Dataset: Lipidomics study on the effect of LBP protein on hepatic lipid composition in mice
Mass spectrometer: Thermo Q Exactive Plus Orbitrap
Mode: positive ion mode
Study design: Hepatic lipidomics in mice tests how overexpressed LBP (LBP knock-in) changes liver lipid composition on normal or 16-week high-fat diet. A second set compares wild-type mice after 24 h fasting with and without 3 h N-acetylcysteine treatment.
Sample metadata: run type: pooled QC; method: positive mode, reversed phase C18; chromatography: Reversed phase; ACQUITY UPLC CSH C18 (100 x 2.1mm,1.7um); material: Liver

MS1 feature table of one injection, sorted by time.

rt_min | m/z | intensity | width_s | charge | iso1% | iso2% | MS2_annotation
16.57 | 230.701 | 1.6e7 | 5 | - | - | - |
16.60 | 808.742 | 1.6e7 | 4 | 1 | 63 | - |
16.62 | 834.758 | 1.5e8 | 5 | 1 | 54 | 20 | TG 49:2, C52H96O6 [M+NH4]+
16.62 | 974.820 | 3.6e7 | 10 | 1 | 73 | - | TG 60:9, C63H104O6 [M+NH4]+
16.64 | 860.773 | 8.4e8 | 6 | 1 | 61 | 20 | TG 51:3, C54H98O6 [M+NH4]+
16.64 | 930.850 | 2.7e7 | 4 | 1 | 66 | - |
16.66 | 886.789 | 3.9e8 | 6 | 1 | 62 | 23 | TG 53:4, C56H100O6 [M+NH4]+
16.66 | 950.820 | 3.8e8 | 9 | 1 | 69 | 31 | TG 58:7, C61H104O6 [M+NH4]+
16.66 | 929.760 | 2.9e7 | 6 | 1 | 68 | 29 |
16.67 | 924.804 | 2.5e9 | 6 | 1 | 66 | 24 | TG 56:6, C59H102O6 [M+NH4]+
16.67 | 994.884 | 4.6e7 | 6 | 1 | 65 | 26 |
16.67 | 1008.900 | 4.3e7 | 6 | 1 | 68 | 29 |
16.67 | 231.198 | 3.2e7 | 6 | 2 | 23 | - |
16.67 | 231.448 | 2.1e7 | 6 | - | - | - |
16.70 | 982.883 | 6.7e7 | 6 | 1 | 68 | - |
16.70 | 968.868 | 6.6e7 | 6 | 1 | 62 | - |
16.70 | 903.744 | 3.0e7 | 6 | 1 | 61 | - |
16.70 | 224.701 | 2.7e7 | 6 | - | - | - |
16.70 | 224.952 | 1.7e7 | 4 | - | - | - |
16.70 | 231.205 | 1.4e7 | 6 | - | - | - |
16.71 | 898.789 | 3.8e9 | 6 | 1 | 64 | - |
16.71 | 224.694 | 4.5e7 | 6 | - | - | - |
16.71 | 912.805 | 3.6e7 | 7 | 1 | 61 | 29 | TG 55:5, C58H102O6 [M+NH4]+
16.71 | 224.944 | 2.8e7 | 6 | - | - | - |
16.71 | 936.805 | 2.1e7 | 7 | 1 | 82 | 46 | TG 57:7, C60H102O6 [M+NH4]+
16.73 | 976.836 | 4.5e7 | 7 | 1 | 63 | 27 | TG 60:8, C63H106O6 [M+NH4]+
16.73 | 1499.415 | 3.1e7 | 4 | 1 | 112 | 108 |
16.73 | 1498.417 | 2.0e7 | 4 | - | - | - |
16.75 | 848.774 | 4.1e9 | 5 | 1 | 60 | 19 | TG 50:2, C53H98O6 [M+NH4]+
16.75 | 212.190 | 4.7e7 | 4 | 2 | 17 | - |
16.75 | 212.441 | 2.7e7 | 4 | - | - | - |
16.75 | 853.730 | 1.6e7 | 3 | - | - | - |
16.76 | 822.758 | 4.7e8 | 4 | 1 | 58 | 18 | TG 48:1, C51H96O6 [M+NH4]+
16.76 | 918.852 | 5.7e7 | 4 | 1 | 65 | 19 |
16.76 | 932.867 | 5.7e7 | 6 | 1 | 65 | 23 |
16.76 | 1679.511 | 5.3e7 | 4 | 1 | 122 | 75 |
16.76 | 575.505 | 4.7e7 | 7 | 1 | 45 | - |
16.76 | 549.490 | 3.8e7 | 4 | 1 | 35 | - |
16.76 | 577.521 | 3.4e7 | 12 | 1 | 43 | 12 | C37H69O4+
16.76 | 212.196 | 2.4e7 | 4 | 2 | 15 | - |
16.76 | 603.537 | 1.7e7 | 7 | 1 | 44 | - | C39H72O5 [M+H-H2O]+
16.76 | 212.447 | 1.5e7 | 4 | - | - | - |
16.76 | 796.744 | 1.3e7 | 4 | 1 | 70 | - | TG 46:0, C49H94O6 [M+NH4]+
16.78 | 1705.528 | 5.8e7 | 6 | 1 | 119 | 82 |
16.80 | 1731.544 | 6.6e7 | 7 | 1 | 116 | 82 |
16.81 | 874.789 | 6.2e9 | 7 | 1 | 61 | 20 |
16.81 | 218.694 | 6.9e7 | 7 | 2 | 19 | - |
16.81 | 218.945 | 4.1e7 | 7 | - | - | - |
16.81 | 601.522 | 3.7e7 | 6 | 1 | 46 | - | C39H70O5 [M+H-H2O]+
16.82 | 958.884 | 1.2e8 | 5 | 1 | 60 | 23 |
16.82 | 944.867 | 8.7e7 | 7 | 1 | 65 | - |
16.82 | 218.701 | 4.4e7 | 6 | 2 | 19 | - |
16.82 | 218.951 | 2.6e7 | 6 | - | - | - |
16.82 | 857.764 | 1.5e7 | 5 | 1 | 47 | 34 |
16.84 | 874.866 | 6.1e7 | 2 | 1 | 57 | - |
16.84 | 874.890 | 4.3e7 | 6 | 1 | 59 | - |
16.85 | 879.746 | 1.8e7 | 11 | 1 | 61 | - |
16.85 | 1757.557 | 2.4e7 | 7 | 1 | 126 | 94 |
16.86 | 225.198 | 3.7e7 | 5 | 2 | 21 | - |
16.86 | 225.448 | 2.3e7 | 5 | - | - | - |
16.87 | 900.804 | 3.0e9 | 5 | 1 | 64 | 21 |
16.87 | 225.205 | 2.1e7 | 7 | - | - | - |
16.87 | 225.455 | 1.3e7 | 6 | - | - | - |
16.88 | 970.884 | 5.4e7 | 5 | 1 | 62 | - |
16.88 | 984.900 | 5.3e7 | 5 | 1 | 72 | 28 |
16.88 | 976.836 | 4.0e7 | 5 | 1 | 73 | - | TG 60:8, C63H106O6 [M+NH4]+
16.88 | 905.760 | 2.6e7 | 5 | 1 | 51 | 21 |
16.88 | 912.806 | 2.5e7 | 4 | 1 | 69 | - | TG 55:5, C58H102O6 [M+NH4]+
16.88 | 301.550 | 1.6e7 | 5 | - | - | - |
16.89 | 950.820 | 2.3e8 | 4 | 1 | 71 | - |
16.89 | 1572.433 | 2.4e7 | 4 | 1 | 143 | - |
16.93 | 926.820 | 1.9e9 | 11 | 1 | 67 | 22 | TG 56:5, C59H104O6 [M+NH4]+
16.93 | 862.789 | 1.3e9 | 5 | 1 | 61 | 19 |
16.93 | 932.867 | 3.7e7 | 6 | 1 | 66 | - |
16.93 | 996.900 | 3.4e7 | 10 | 1 | 68 | - |
16.93 | 1010.916 | 3.3e7 | 9 | 1 | 84 | 27 |
16.93 | 931.776 | 2.6e7 | 9 | - | - | - | C59H104O6 [M+Na]+
16.93 | 947.887 | 2.1e7 | 5 | - | - | - |
16.93 | 231.701 | 2.0e7 | 7 | 2 | 23 | - |
16.93 | 231.952 | 1.4e7 | 7 | - | - | - |
16.93 | 215.694 | 1.4e7 | 5 | - | - | - |
16.94 | 836.773 | 1.9e8 | 5 | 1 | 59 | 20 | TG 49:1, C52H98O6 [M+NH4]+
16.96 | 888.805 | 9.2e8 | 6 | 1 | 64 | 21 | TG 53:3, C56H102O6 [M+NH4]+
16.96 | 796.742 | 4.6e7 | 4 | 1 | 54 | 15 | TG 46:0, C49H94O6 [M+NH4]+
16.98 | 369.353 | 1.5e8 | 4 | 1 | 31 | 4 |
16.98 | 914.821 | 1.3e8 | 5 | 1 | 65 | 31 | TG 55:4, C58H104O6 [M+NH4]+
16.99 | 952.836 | 5.3e8 | 7 | 1 | 67 | 26 | TG 58:6, C61H106O6 [M+NH4]+
16.99 | 978.852 | 8.0e7 | 5 | 1 | 73 | 34 | TG 60:7, C63H108O6 [M+NH4]+
16.99 | 666.622 | 6.4e7 | 4 | 1 | 55 | - | CE 18:2, C45H76O2 [M+NH4]+
16.99 | 886.862 | 4.2e7 | 5 | 1 | 60 | - |
17.00 | 860.847 | 5.7e7 | 3 | 1 | 64 | - |
17.00 | 872.774 | 3.1e7 | 10 | 1 | 65 | - |
17.00 | 940.836 | 2.1e7 | 5 | 1 | 71 | 42 | TG 57:5, C60H106O6 [M+NH4]+
17.00 | 932.781 | 2.1e7 | 7 | 1 | 31 | - |
17.00 | 842.835 | 1.8e7 | 3 | 1 | 69 | - |
17.04 | 946.883 | 8.6e7 | 10 | - | - | - |
17.05 | 876.805 | 6.0e9 | 7 | 1 | 63 | 20 |
17.05 | 603.537 | 6.7e7 | 8 | 1 | 46 | 12 | C39H72O5 [M+H-H2O]+
17.05 | 219.198 | 6.6e7 | 8 | 2 | 19 | - |
17.05 | 219.448 | 4.0e7 | 7 | - | - | - |
17.05 | 219.455 | 2.5e7 | 7 | - | - | - |
17.07 | 577.521 | 1.0e8 | 7 | 1 | 40 | 9 | C37H69O4+
17.07 | 219.204 | 4.1e7 | 7 | 2 | 17 | - |
17.09 | 850.789 | 9.3e8 | 6 | 1 | 58 | 19 |
17.09 | 1735.574 | 1.3e8 | 6 | 1 | 122 | 75 |
17.09 | 960.899 | 1.1e8 | 9 | 1 | 78 | 23 |
17.09 | 947.886 | 6.1e7 | 9 | 1 | 34 | - |
17.09 | 1709.558 | 6.1e7 | 6 | 1 | 116 | 78 |
17.10 | 1761.590 | 4.3e7 | 9 | 1 | 114 | 77 |
17.10 | 934.884 | 2.8e7 | 6 | 1 | 60 | 21 |
17.10 | 920.869 | 1.9e7 | 7 | 1 | 82 | - |
17.10 | 1683.543 | 1.5e7 | 4 | 1 | 112 | 71 |
17.12 | 902.820 | 2.2e9 | 10 | 1 | 65 | 22 | TG 54:3, C57H104O6 [M+NH4]+
17.12 | 225.701 | 2.5e7 | 10 | 2 | 21 | - |
17.12 | 225.708 | 1.4e7 | 10 | 2 | 24 | - |
17.13 | 225.952 | 1.5e7 | 10 | - | - | - |
17.14 | 986.915 | 3.3e7 | 12 | 1 | 70 | 26 |
17.14 | 972.898 | 3.3e7 | 6 | 1 | 72 | - |
17.14 | 881.760 | 1.6e7 | 12 | 1 | 64 | - | C55H102O6 [M+Na]+
17.15 | 928.836 | 8.4e8 | 5 | 1 | 66 | 23 | TG 56:4, C59H106O6 [M+NH4]+
17.15 | 1721.473 | 2.0e7 | 3 | 1 | 87 | 97 |
17.15 | 907.777 | 1.8e7 | 4 | 1 | 42 | 28 |
17.15 | 998.914 | 1.6e7 | 4 | 1 | 65 | - |
17.17 | 978.852 | 3.0e7 | 4 | 1 | 79 | - | TG 60:7, C63H108O6 [M+NH4]+
17.17 | 1012.932 | 1.9e7 | 4 | 1 | 75 | 20 |
17.17 | 933.791 | 1.5e7 | 5 | 1 | 64 | - |
17.18 | 980.868 | 5.2e7 | 9 | 1 | 64 | 31 | TG 60:6, C63H110O6 [M+NH4]+
17.18 | 952.836 | 4.9e7 | 4 | 1 | 69 | - | TG 58:6, C61H106O6 [M+NH4]+
17.20 | 954.852 | 1.9e8 | 10 | 1 | 66 | - | TG 58:5, C61H108O6 [M+NH4]+
17.20 | 551.506 | 3.1e7 | 5 | 1 | 30 | 8 |
17.20 | 894.852 | 2.7e7 | 6 | 1 | 66 | 20 |
17.22 | 890.820 | 1.2e9 | 4 | 1 | 62 | 20 | TG 53:2, C56H104O6 [M+NH4]+
17.22 | 824.774 | 7.9e8 | 5 | 1 | 57 | 17 |
17.22 | 864.805 | 4.3e8 | 5 | 1 | 59 | 19 | TG 51:1, C54H102O6 [M+NH4]+
17.22 | 916.836 | 2.6e8 | 6 | 1 | 66 | 29 | TG 55:3, C58H106O6 [M+NH4]+
17.22 | 942.852 | 2.6e7 | 7 | 1 | 70 | - | TG 57:4, C60H108O6 [M+NH4]+
17.22 | 908.868 | 2.3e7 | 6 | 1 | 83 | 25 |
17.22 | 895.777 | 1.7e7 | 5 | 1 | 58 | - |
17.22 | 222.702 | 1.5e7 | 4 | 2 | 19 | - |
17.23 | 838.789 | 3.3e7 | 5 | 1 | 62 | 19 | TG 49:0, C52H100O6 [M+NH4]+
17.23 | 860.811 | 1.7e7 | 5 | 1 | 58 | - | C55H106NO5+
17.25 | 834.794 | 1.4e7 | 4 | 1 | 62 | - | C53H100O5 [M+NH4]+
17.27 | 874.789 | 1.2e8 | 12 | 1 | 63 | - |
17.27 | 900.805 | 4.0e7 | 10 | 1 | 54 | - |
17.27 | 848.773 | 3.7e7 | 11 | 1 | 57 | - | TG 50:2, C53H98O6 [M+NH4]+
17.27 | 872.774 | 3.0e7 | 5 | 1 | 61 | - |
17.27 | 898.788 | 1.8e7 | 5 | 1 | 66 | - |
17.28 | 888.878 | 4.6e7 | 4 | 1 | 68 | - |
17.28 | 914.894 | 1.5e7 | 6 | 1 | 64 | - |
17.28 | 886.826 | 1.4e7 | 5 | 1 | 67 | - | C57H104O5 [M+NH4]+
17.30 | 369.353 | 3.7e8 | 5 | 1 | 30 | 4 |
17.30 | 668.637 | 5.9e7 | 4 | 1 | 46 | - | CE 18:1, C45H78O2 [M+NH4]+
17.30 | 1320.243 | 4.9e7 | 3 | 1 | 49 | - |
17.30 | 1014.948 | 3.2e7 | 5 | 1 | 75 | 26 |
17.30 | 1000.932 | 3.1e7 | 5 | 1 | 70 | - |
17.30 | 909.791 | 2.5e7 | 9 | 1 | 43 | 16 |
17.30 | 935.807 | 1.8e7 | 4 | - | - | - |
17.31 | 930.851 | 1.6e9 | 5 | 1 | 68 | 23 |
17.31 | 974.915 | 6.5e7 | 7 | 1 | 69 | 29 |
17.31 | 988.931 | 6.5e7 | 7 | 1 | 74 | 25 |
17.31 | 958.877 | 2.8e7 | 11 | 1 | 50 | - |
17.31 | 631.569 | 2.5e7 | 5 | 1 | 45 | - | C41H75O4+
17.31 | 232.709 | 1.7e7 | 6 | 2 | 23 | - |
17.33 | 904.836 | 3.9e9 | 6 | 1 | 64 | 21 | TG 54:2, C57H106O6 [M+NH4]+
17.33 | 226.205 | 4.4e7 | 6 | 2 | 20 | - |
17.33 | 577.521 | 3.4e7 | 7 | - | - | - | C37H69O4+
17.33 | 226.456 | 2.7e7 | 6 | - | - | - |
17.33 | 226.213 | 2.4e7 | 6 | - | - | - |
17.33 | 603.538 | 1.6e7 | 7 | 1 | 46 | - | C39H72O5 [M+H-H2O]+
17.33 | 226.463 | 1.5e7 | 6 | - | - | - |
17.35 | 878.820 | 2.2e9 | 6 | 1 | 61 | 20 | TG 52:1, C55H104O6 [M+NH4]+
17.35 | 1765.622 | 4.8e7 | 6 | 1 | 114 | 71 |
17.35 | 605.553 | 4.2e7 | 6 | 1 | 48 | 11 |
17.35 | 219.702 | 2.3e7 | 6 | 2 | 19 | - |
17.35 | 219.708 | 1.4e7 | 6 | - | - | - |
17.37 | 948.899 | 4.3e7 | 6 | 1 | 59 | 24 |
17.37 | 962.914 | 4.1e7 | 6 | 1 | 75 | 23 |
17.37 | 1739.606 | 3.8e7 | 5 | 1 | 102 | 72 |
17.37 | 219.952 | 1.4e7 | 6 | - | - | - |
17.37 | 1713.589 | 1.3e7 | 7 | 1 | 107 | 74 |
17.40 | 956.867 | 8.6e7 | 11 | 1 | 70 | - | TG 58:4, C61H110O6 [M+NH4]+
17.40 | 780.784 | 1.5e7 | 4 | 1 | 58 | - |
17.42 | 876.804 | 3.2e8 | 9 | 1 | 59 | - | TG 52:2, C55H102O6 [M+NH4]+
17.42 | 874.789 | 1.3e8 | 10 | 1 | 58 | - |
17.42 | 902.820 | 9.0e7 | 8 | 1 | 63 | - | TG 54:3, C57H104O6 [M+NH4]+
17.42 | 850.789 | 6.0e7 | 12 | 1 | 58 | - |
17.42 | 900.804 | 3.8e7 | 10 | 1 | 66 | - |
17.42 | 848.774 | 3.8e7 | 11 | 1 | 60 | - | TG 50:2, C53H98O6 [M+NH4]+
17.42 | 872.774 | 3.8e7 | 6 | 1 | 62 | - |
17.42 | 898.789 | 2.3e7 | 8 | 1 | 58 | - |
17.42 | 846.758 | 1.5e7 | 6 | 1 | 60 | - |
17.42 | 922.792 | 1.4e7 | 6 | 1 | 60 | - |
17.43 | 852.805 | 1.4e9 | 5 | 1 | 59 | 18 |
17.43 | 936.899 | 4.7e7 | 6 | 1 | 59 | 22 | C59H118NO6+
17.43 | 922.883 | 4.6e7 | 6 | 1 | 64 | 20 |
17.43 | 579.537 | 2.7e7 | 9 | 1 | 45 | 9 | C37H71O4+
17.43 | 1687.575 | 2.5e7 | 4 | 1 | 111 | 55 |
17.43 | 551.506 | 1.6e7 | 6 | 1 | 41 | - | C35H67O4+
17.43 | 213.198 | 1.5e7 | 6 | 2 | 18 | - |
17.45 | 944.868 | 4.5e7 | 5 | 1 | 67 | - | C60H110O6 [M+NH4]+
